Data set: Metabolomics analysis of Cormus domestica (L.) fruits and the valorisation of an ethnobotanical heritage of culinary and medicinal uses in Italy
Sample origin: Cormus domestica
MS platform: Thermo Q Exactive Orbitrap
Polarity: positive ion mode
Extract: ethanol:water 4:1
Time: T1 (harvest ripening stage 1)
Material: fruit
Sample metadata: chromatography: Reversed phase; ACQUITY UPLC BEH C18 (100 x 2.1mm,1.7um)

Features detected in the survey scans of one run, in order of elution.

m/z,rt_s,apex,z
183.1014,263,3.5e6,1
436.2173,263,3.0e6,1
165.0909,263,2.5e6,-
137.0595,263,2.2e6,-
377.0839,263,1.2e6,-
361.1466,263,1.2e6,-
239.0887,264,3.3e6,1
163.0387,264,3.0e6,1
234.1333,264,1.6e6,-
169.0858,264,5.7e6,1
290.1960,264,4.0e6,1
262.1647,264,2.5e6,1
245.1381,264,1.9e6,1
470.3697,264,1.3e6,1
127.1116,265,2.0e6,-
129.0908,265,1.4e6,-
185.1144,265,7.7e6,1
145.1221,265,1.9e6,-
195.0987,265,1.4e6,-
389.1778,265,6.5e6,1
183.0624,265,9.9e5,-
337.0914,266,3.2e6,1
199.0936,266,2.6e6,1
359.0733,266,2.1e6,1
354.1179,266,1.5e6,1
269.1357,266,9.4e6,1
209.1145,266,6.8e6,-
147.0438,267,3.3e6,1
165.0884,267,2.5e6,-
339.1071,267,1.9e6,1
239.1250,267,1.6e6,-
143.1065,267,1.5e6,-
361.0890,267,1.3e6,1
293.1469,267,1.7e6,1
245.1857,268,2.7e6,1
325.1730,268,1.1e6,-
487.1118,268,1.0e6,-
297.1306,268,2.2e6,1
205.0832,269,3.6e6,1
165.0909,269,2.2e6,1
